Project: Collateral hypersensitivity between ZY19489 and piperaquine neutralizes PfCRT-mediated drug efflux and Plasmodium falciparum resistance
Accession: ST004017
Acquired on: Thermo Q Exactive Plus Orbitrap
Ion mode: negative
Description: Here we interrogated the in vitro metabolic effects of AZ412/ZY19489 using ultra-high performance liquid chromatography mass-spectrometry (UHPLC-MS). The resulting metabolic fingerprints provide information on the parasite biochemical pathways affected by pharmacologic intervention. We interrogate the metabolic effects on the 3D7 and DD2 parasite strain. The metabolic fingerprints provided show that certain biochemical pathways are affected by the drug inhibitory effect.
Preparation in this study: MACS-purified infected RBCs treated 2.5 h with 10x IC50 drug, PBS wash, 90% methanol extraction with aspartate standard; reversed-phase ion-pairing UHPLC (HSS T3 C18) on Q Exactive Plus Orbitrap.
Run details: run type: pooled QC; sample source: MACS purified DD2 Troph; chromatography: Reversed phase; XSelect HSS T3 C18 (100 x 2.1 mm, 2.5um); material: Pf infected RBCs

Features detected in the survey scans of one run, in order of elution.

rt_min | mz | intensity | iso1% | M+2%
8.92 | 171.006 | 6.6e4 | - | -
8.95 | 223.020 | 1.3e5 | - | -
8.95 | 112.986 | 7.7e4 | - | -
8.99 | 119.035 | 1.6e5 | - | -
8.99 | 159.066 | 1.3e5 | - | -
9.00 | 155.002 | 1.3e5 | - | -
9.03 | 219.087 | 2.8e5 | - | -
9.03 | 197.022 | 1.1e5 | - | -
9.03 | 196.026 | 1.1e5 | - | -
9.03 | 198.150 | 6.4e4 | - | -
9.04 | 105.017 | 1.6e5 | - | -
9.04 | 171.139 | 1.4e5 | 12 | -
9.17 | 142.020 | 1.4e5 | - | -
9.18 | 130.051 | 8.1e4 | - | -
9.18 | 204.124 | 7.1e4 | - | -
9.22 | 205.072 | 7.0e4 | - | -
9.23 | 219.087 | 2.7e5 | - | -
9.23 | 185.155 | 1.1e5 | - | -
9.23 | 177.021 | 1.0e5 | - | -
9.23 | 104.021 | 7.3e4 | - | -
9.28 | 280.177 | 1.0e5 | - | -
9.29 | 143.108 | 1.2e5 | - | -
9.32 | 156.103 | 5.4e5 | - | -
9.35 | 184.002 | 1.6e5 | - | -
9.42 | 225.927 | 6.3e4 | - | -
9.43 | 124.984 | 4.7e5 | - | -
9.43 | 143.991 | 2.9e5 | - | -
9.43 | 243.899 | 1.6e5 | - | -
9.43 | 161.914 | 1.2e5 | - | -
9.46 | 100.040 | 2.7e5 | 4 | -
9.48 | 155.011 | 7.6e4 | - | -
9.49 | 140.108 | 1.0e5 | - | -
9.61 | 322.187 | 7.3e4 | - | -
9.77 | 322.045 | 2.6e5 | - | -
9.83 | 218.140 | 4.7e5 | - | -
9.91 | 226.145 | 5.0e5 | - | -
10.00 | 259.023 | 9.3e4 | - | -
10.03 | 218.140 | 5.1e5 | - | -
10.03 | 308.208 | 1.1e5 | - | -
10.04 | 214.181 | 4.3e5 | - | -
10.09 | 993.658 | 1.8e5 | 73 | -
10.09 | 744.106 | 1.0e5 | 28 | -
10.09 | 692.113 | 8.0e4 | 20 | -
10.10 | 218.140 | 5.2e5 | - | -
10.10 | 662.604 | 4.0e5 | 9 | -
10.11 | 226.145 | 4.8e5 | - | -
10.11 | 540.054 | 3.7e5 | 17 | 3
10.11 | 694.129 | 2.1e5 | 25 | 5
10.25 | 217.003 | 4.3e5 | - | -
10.27 | 214.181 | 6.3e5 | - | -
10.27 | 226.145 | 5.0e5 | - | -
10.32 | 217.003 | 4.6e5 | - | -
10.33 | 226.145 | 5.3e5 | - | -
10.42 | 168.991 | 1.3e5 | - | -
10.45 | 217.003 | 4.7e5 | - | -
10.45 | 175.042 | 2.8e5 | 5 | -
10.46 | 218.140 | 5.2e5 | - | -
10.51 | 155.072 | 6.0e5 | - | -
10.57 | 326.234 | 1.2e5 | - | -
10.58 | 218.140 | 5.5e5 | - | -
10.59 | 145.051 | 1.6e5 | - | -
10.61 | 156.103 | 3.9e5 | - | -
10.69 | 217.003 | 5.3e5 | - | -
10.69 | 160.936 | 1.9e5 | - | -
10.84 | 306.050 | 7.6e4 | - | -
10.90 | 226.145 | 5.6e5 | - | -
11.01 | 133.051 | 8.0e4 | - | -
11.07 | 260.187 | 6.7e4 | - | -
11.19 | 218.103 | 9.3e4 | - | -
11.23 | 219.087 | 1.7e5 | - | -
11.34 | 147.066 | 1.5e5 | - | -
11.34 | 218.103 | 9.5e4 | - | -
11.42 | 205.072 | 6.6e4 | - | -
11.44 | 218.103 | 9.9e4 | 12 | -
11.52 | 695.088 | 7.1e4 | 22 | -
11.53 | 116.035 | 2.3e5 | - | -
11.53 | 369.022 | 1.8e5 | 13 | -
11.75 | 171.066 | 4.0e5 | 9 | -
11.76 | 127.040 | 6.5e4 | - | -
11.79 | 223.020 | 1.2e5 | - | -
11.80 | 195.033 | 3.5e5 | 7 | 5
11.80 | 205.072 | 7.8e4 | - | -
11.84 | 318.061 | 1.0e5 | - | -
11.87 | 172.901 | 1.2e5 | - | -
11.87 | 174.899 | 1.2e5 | - | -
11.87 | 205.072 | 7.6e4 | - | -
11.87 | 237.092 | 6.7e4 | - | -
11.88 | 339.040 | 2.7e5 | 8 | -
11.91 | 152.019 | 3.3e5 | - | -
11.91 | 177.077 | 3.2e5 | 8 | -
11.91 | 155.011 | 1.1e5 | - | -
11.91 | 205.072 | 8.8e4 | - | -
11.91 | 154.015 | 8.5e4 | - | -
11.92 | 151.023 | 1.0e5 | - | -
11.92 | 133.009 | 7.7e4 | - | -
11.98 | 153.016 | 4.3e5 | - | -
11.98 | 205.072 | 9.4e4 | - | -
12.00 | 330.229 | 6.9e4 | 17 | -
12.02 | 179.015 | 6.4e4 | - | -
12.07 | 259.023 | 1.2e5 | - | -
12.08 | 428.059 | 6.4e4 | - | -
12.11 | 262.130 | 7.2e4 | - | -
12.12 | 248.033 | 1.8e5 | 9 | -
12.13 | 116.035 | 3.3e5 | 5 | -
12.13 | 239.091 | 7.0e4 | - | -
12.15 | 217.089 | 7.0e4 | - | -
12.16 | 205.072 | 1.1e5 | - | -
12.21 | 232.119 | 5.6e5 | - | -
12.21 | 218.104 | 2.3e5 | - | -
12.21 | 209.059 | 1.6e5 | - | -
12.22 | 219.087 | 5.7e5 | 11 | -
12.22 | 122.025 | 8.3e4 | - | -
12.32 | 210.150 | 2.9e5 | 14 | -
12.32 | 483.185 | 2.6e5 | 19 | -
12.36 | 344.245 | 1.0e5 | - | -
12.37 | 199.023 | 1.2e5 | - | -
12.37 | 344.281 | 1.1e5 | 22 | -
12.42 | 232.119 | 5.7e5 | - | -
12.42 | 155.035 | 2.2e5 | 9 | -
12.42 | 111.045 | 8.9e4 | - | -
12.45 | 299.006 | 9.6e4 | - | -
12.46 | 202.988 | 2.2e5 | - | -
12.47 | 151.040 | 8.2e4 | - | -
12.49 | 488.237 | 8.1e4 | 26 | -
12.50 | 219.143 | 1.1e5 | - | -
12.50 | 246.135 | 8.9e4 | - | -
12.50 | 179.015 | 6.5e4 | - | -
12.56 | 179.015 | 7.2e4 | - | -
12.64 | 204.124 | 6.8e4 | - | -
12.68 | 245.034 | 1.6e5 | - | -
12.68 | 183.027 | 9.0e4 | - | -
12.68 | 394.123 | 8.3e4 | 17 | -
12.69 | 246.171 | 2.0e5 | - | -
12.69 | 207.049 | 9.9e4 | - | -
12.73 | 179.015 | 7.3e4 | - | -
12.73 | 354.129 | 6.9e4 | - | -
12.75 | 152.072 | 8.3e4 | - | -
12.78 | 200.166 | 1.4e5 | 13 | -
12.78 | 142.051 | 1.1e5 | - | -
12.80 | 218.103 | 1.1e5 | - | -
12.85 | 115.004 | 1.5e5 | - | -
12.87 | 173.101 | 9.8e4 | - | -
12.87 | 179.015 | 7.3e4 | - | -
12.89 | 245.114 | 1.4e5 | 10 | -
12.91 | 191.093 | 3.7e5 | - | -
12.92 | 474.236 | 7.1e4 | 25 | -
12.93 | 169.048 | 5.0e5 | 7 | -
12.93 | 147.047 | 6.9e4 | - | -
12.97 | 151.020 | 1.9e5 | - | -
12.97 | 179.015 | 7.4e4 | - | -
12.97 | 244.192 | 6.7e4 | - | -
12.97 | 261.134 | 6.4e4 | - | -
12.98 | 247.057 | 2.5e5 | 10 | -
12.98 | 161.082 | 1.5e5 | - | -
13.00 | 238.037 | 9.0e4 | - | -
13.01 | 194.030 | 1.5e5 | - | -
13.02 | 168.067 | 3.4e5 | - | -
13.02 | 150.024 | 1.4e5 | - | -
13.02 | 131.014 | 7.8e4 | - | -
13.02 | 304.079 | 7.5e4 | - | -
13.04 | 318.094 | 7.2e4 | - | -
13.06 | 221.023 | 1.2e5 | - | -
13.06 | 297.071 | 6.4e4 | - | -
13.09 | 159.030 | 3.1e5 | - | -
13.09 | 182.046 | 1.4e5 | - | -
13.09 | 218.031 | 1.1e5 | - | -
13.11 | 131.035 | 2.9e5 | 8 | -
13.11 | 197.023 | 1.8e5 | - | -
13.11 | 220.027 | 1.5e5 | - | -
13.11 | 195.027 | 1.4e5 | - | -
13.11 | 179.015 | 8.2e4 | - | -
13.11 | 219.028 | 7.5e4 | - | -
13.16 | 196.026 | 1.7e5 | - | -
13.16 | 218.103 | 9.3e4 | - | -
13.16 | 239.034 | 7.6e4 | - | -
13.18 | 261.073 | 3.6e5 | 10 | -
13.18 | 175.036 | 3.0e5 | - | -
13.18 | 243.062 | 7.4e4 | - | -
13.19 | 229.047 | 1.6e5 | - | -
13.19 | 269.039 | 1.1e5 | - | -
13.19 | 219.030 | 8.1e4 | - | -
13.19 | 262.038 | 7.7e4 | - | -
13.20 | 234.135 | 9.9e4 | - | -
13.23 | 187.061 | 8.6e4 | - | -
13.24 | 291.042 | 8.6e4 | - | -
13.24 | 290.046 | 6.7e4 | - | -
13.25 | 346.126 | 3.1e5 | 15 | -
13.25 | 351.080 | 1.4e5 | - | -
13.25 | 373.062 | 1.2e5 | - | -
13.26 | 257.039 | 1.4e5 | - | -
13.26 | 189.077 | 1.3e5 | - | -
13.26 | 218.103 | 9.3e4 | - | -
13.31 | 179.015 | 7.1e4 | - | -
13.34 | 202.109 | 1.2e5 | - | -
13.34 | 147.066 | 1.1e5 | - | -
13.34 | 360.142 | 7.4e4 | - | -
13.35 | 258.207 | 1.1e5 | - | -
13.35 | 385.017 | 7.8e4 | - | -
13.37 | 218.103 | 9.6e4 | - | -
13.40 | 245.032 | 1.8e5 | - | -
13.40 | 411.127 | 9.6e4 | 14 | -
13.41 | 290.035 | 1.6e5 | - | -
13.41 | 291.032 | 1.5e5 | - | -
13.42 | 249.020 | 5.2e5 | 5 | 6
13.42 | 181.013 | 1.4e5 | - | -
13.42 | 215.017 | 8.2e4 | - | -
13.42 | 217.016 | 7.5e4 | - | -
13.43 | 159.011 | 5.8e5 | 4 | 65
13.43 | 275.022 | 5.2e5 | 8 | -
13.43 | 202.021 | 1.7e5 | - | -
13.43 | 223.024 | 1.6e5 | - | -
13.43 | 158.014 | 1.4e5 | - | -
13.43 | 274.025 | 1.3e5 | - | -
13.43 | 160.010 | 9.9e4 | - | -
13.43 | 222.028 | 8.5e4 | - | -
13.44 | 203.018 | 3.3e5 | - | -
13.44 | 303.229 | 6.9e4 | - | -
13.46 | 289.038 | 8.4e4 | - | -
13.48 | 917.222 | 2.5e5 | 87 | -
13.48 | 129.019 | 1.2e5 | - | -
13.49 | 261.040 | 2.6e5 | - | -
13.49 | 260.044 | 1.9e5 | - | -
13.49 | 173.026 | 1.4e5 | - | -
13.49 | 306.067 | 1.0e5 | 19 | -
13.49 | 928.212 | 6.5e4 | 97 | -
13.50 | 306.077 | 8.4e4 | - | -
13.50 | 302.100 | 7.2e4 | - | -
13.51 | 112.040 | 2.3e5 | - | -
13.52 | 633.127 | 5.4e5 | 21 | 7
13.52 | 218.065 | 1.3e5 | - | -
13.53 | 228.197 | 3.3e5 | - | -
13.53 | 217.069 | 6.7e4 | - | -
13.55 | 145.051 | 5.2e5 | 6 | -
13.56 | 554.124 | 4.9e5 | 20 | 7
13.56 | 117.056 | 3.1e5 | 5 | -
13.59 | 131.035 | 3.9e5 | 6 | -
13.59 | 338.067 | 3.7e5 | 11 | -
13.61 | 174.041 | 8.1e4 | - | -
13.62 | 171.066 | 2.0e5 | 10 | -
13.63 | 154.087 | 2.9e5 | 9 | -
13.63 | 354.062 | 2.1e5 | 13 | -
13.63 | 378.098 | 8.0e4 | - | -
13.64 | 259.130 | 2.7e5 | 10 | -
13.65 | 217.003 | 6.0e5 | - | -
13.65 | 174.957 | 5.2e5 | - | -
13.65 | 275.089 | 2.9e5 | 11 | -
13.65 | 417.200 | 9.9e4 | 19 | -
13.66 | 223.020 | 6.6e4 | - | -
13.67 | 219.087 | 2.3e5 | - | -
13.67 | 231.062 | 1.9e5 | 12 | -
13.67 | 218.103 | 1.1e5 | - | -
13.67 | 245.078 | 1.0e5 | - | -
13.68 | 188.057 | 3.5e5 | 7 | -
13.68 | 240.124 | 6.6e4 | - | -
13.71 | 245.034 | 7.5e4 | - | -
13.72 | 112.986 | 3.2e5 | - | -
13.72 | 188.093 | 1.1e5 | - | -
13.75 | 242.213 | 9.2e4 | - | -
13.77 | 364.082 | 8.4e4 | - | -
13.78 | 161.046 | 4.5e5 | 7 | -
13.80 | 376.136 | 1.7e5 | 14 | -
13.80 | 242.982 | 6.4e4 | - | -
13.81 | 261.020 | 2.5e5 | - | -
13.81 | 166.996 | 2.2e5 | - | -
13.81 | 260.024 | 1.9e5 | - | -
13.81 | 313.018 | 1.2e5 | - | -
13.81 | 259.025 | 1.0e5 | - | -
13.81 | 293.047 | 7.4e4 | - | -
13.81 | 211.023 | 7.4e4 | - | -
13.81 | 373.173 | 7.1e4 | - | -
13.82 | 258.028 | 8.2e4 | - | -
13.84 | 197.082 | 8.9e4 | - | -
13.84 | 219.124 | 7.9e4 | - | -
13.84 | 190.055 | 7.7e4 | - | -
13.84 | 254.104 | 7.7e4 | - | -
13.84 | 153.056 | 7.6e4 | - | -
13.85 | 130.051 | 3.1e5 | 7 | -
13.85 | 443.125 | 8.4e4 | - | -
13.85 | 219.085 | 8.1e4 | - | -
13.86 | 305.103 | 7.0e4 | - | -
13.90 | 202.988 | 1.5e5 | - | -
13.91 | 174.085 | 7.9e4 | - | -
13.91 | 222.114 | 6.6e4 | - | -
13.96 | 604.070 | 5.8e5 | 17 | -
13.96 | 587.030 | 2.3e5 | 15 | -
13.96 | 194.030 | 1.4e5 | - | -
13.96 | 150.023 | 1.4e5 | - | -
13.96 | 262.038 | 1.2e5 | - | -
13.96 | 175.061 | 8.5e4 | - | -
13.96 | 261.042 | 6.9e4 | - | -
13.96 | 178.018 | 6.4e4 | - | -
13.97 | 151.020 | 1.8e5 | - | -
13.97 | 220.027 | 1.6e5 | - | -
13.97 | 196.026 | 1.6e5 | - | -
13.97 | 197.022 | 1.5e5 | - | -
13.97 | 158.082 | 1.4e5 | - | -
13.97 | 160.935 | 1.4e5 | - | -
13.97 | 221.023 | 1.3e5 | 15 | -
13.97 | 238.037 | 1.0e5 | - | -
13.97 | 151.023 | 1.0e5 | - | -
13.97 | 219.030 | 8.8e4 | - | -
13.97 | 179.015 | 8.7e4 | - | -
13.97 | 239.034 | 8.5e4 | - | -
13.97 | 131.014 | 8.1e4 | - | -
13.97 | 133.009 | 7.8e4 | - | -
13.97 | 263.035 | 7.3e4 | - | -
13.97 | 155.011 | 6.4e4 | - | -
13.98 | 195.027 | 1.4e5 | - | -
13.98 | 218.031 | 1.2e5 | - | -
13.98 | 219.028 | 9.7e4 | 18 | 33
13.98 | 217.035 | 7.5e4 | - | -
13.98 | 741.013 | 6.7e4 | - | -
13.99 | 232.155 | 3.9e5 | - | -
13.99 | 402.011 | 3.4e5 | 10 | -
13.99 | 242.176 | 9.5e4 | 17 | -
14.00 | 628.057 | 1.5e5 | 19 | -
14.00 | 286.166 | 1.2e5 | 17 | -
14.04 | 382.101 | 2.7e5 | 16 | -
14.04 | 265.083 | 1.5e5 | - | -
14.04 | 273.002 | 7.5e4 | - | -
14.05 | 153.016 | 3.4e5 | - | -
14.05 | 152.019 | 2.5e5 | - | -
14.05 | 297.134 | 1.8e5 | - | -
14.06 | 782.039 | 1.2e5 | - | -
14.06 | 357.156 | 8.7e4 | - | -
14.07 | 196.939 | 5.7e5 | - | -
14.07 | 246.956 | 8.5e4 | - | -
14.08 | 147.030 | 4.8e5 | 6 | -
14.08 | 130.944 | 2.2e5 | - | -
14.08 | 115.004 | 1.7e5 | - | -
14.08 | 388.868 | 1.2e5 | - | -
14.08 | 186.077 | 9.5e4 | - | -
14.08 | 273.073 | 8.5e4 | - | -
14.08 | 248.951 | 7.4e4 | - | -
14.08 | 258.958 | 7.1e4 | - | -
14.08 | 259.057 | 7.1e4 | - | -
14.08 | 199.007 | 6.9e4 | - | -
14.08 | 548.867 | 4.7e5 | - | -
14.08 | 274.882 | 4.1e5 | - | -
14.08 | 214.969 | 3.5e5 | - | -
14.08 | 270.171 | 3.1e5 | 15 | -
14.08 | 177.040 | 2.2e5 | - | -
14.08 | 202.949 | 2.0e5 | - | -
14.08 | 189.040 | 1.5e5 | - | -
14.08 | 209.013 | 1.2e5 | - | -
14.08 | 417.163 | 1.1e5 | - | -
14.08 | 117.019 | 1.1e5 | - | -
14.08 | 268.132 | 9.0e4 | - | -
14.08 | 159.030 | 8.3e4 | - | -
14.08 | 282.098 | 7.1e4 | - | -
14.08 | 110.976 | 7.0e4 | - | -
14.09 | 350.967 | 1.3e5 | - | -
14.09 | 305.069 | 1.3e5 | - | -
14.09 | 564.832 | 1.0e5 | - | -
14.09 | 209.059 | 9.9e4 | - | -
14.09 | 466.932 | 9.6e4 | - | -
14.09 | 593.127 | 7.7e4 | - | -
14.10 | 285.019 | 8.9e4 | - | -
14.10 | 224.023 | 7.2e4 | - | -
14.10 | 182.082 | 6.7e4 | - | -
14.11 | 357.910 | 5.0e5 | - | -
14.11 | 214.969 | 4.2e5 | - | -
14.11 | 827.376 | 2.7e5 | 18 | -
14.11 | 710.835 | 2.1e5 | - | -
14.11 | 290.968 | 1.6e5 | - | -
14.11 | 210.041 | 1.6e5 | - | -
14.11 | 542.856 | 8.8e4 | - | -
14.11 | 791.333 | 7.0e4 | 120 | -
14.11 | 706.842 | 6.9e4 | - | -
14.12 | 790.831 | 5.1e5 | 16 | -
14.12 | 127.577 | 4.3e5 | - | -
14.12 | 614.867 | 4.3e5 | 13 | -
14.12 | 209.986 | 4.1e5 | - | -
14.12 | 199.957 | 4.1e5 | - | -
14.12 | 690.918 | 3.8e5 | 11 | -
14.12 | 254.103 | 2.8e5 | 15 | -
14.12 | 368.935 | 2.3e5 | - | -
14.12 | 714.828 | 2.0e5 | - | -
14.12 | 724.831 | 1.9e5 | - | -
14.12 | 755.761 | 1.8e5 | - | -
14.12 | 211.981 | 1.8e5 | - | -
14.12 | 533.874 | 1.5e5 | - | -
14.12 | 802.810 | 1.4e5 | - | -
14.12 | 951.902 | 1.4e5 | - | -
14.12 | 713.840 | 1.3e5 | - | -
14.12 | 168.981 | 1.3e5 | - | -
14.12 | 191.056 | 1.3e5 | - | -
14.12 | 213.972 | 1.1e5 | - | -
14.12 | 224.998 | 1.1e5 | - | -
14.12 | 477.337 | 1.1e5 | - | -
14.12 | 651.412 | 9.8e4 | - | -
14.12 | 625.858 | 9.2e4 | - | -
14.12 | 384.903 | 7.6e4 | - | -
14.12 | 784.866 | 7.6e4 | - | -
14.12 | 121.357 | 6.7e4 | - | -
14.12 | 866.881 | 6.5e4 | - | -
14.12 | 448.898 | 6.4e4 | - | -
14.13 | 538.863 | 3.3e5 | - | -
14.13 | 902.771 | 2.2e5 | - | -
14.13 | 739.394 | 2.1e5 | - | -
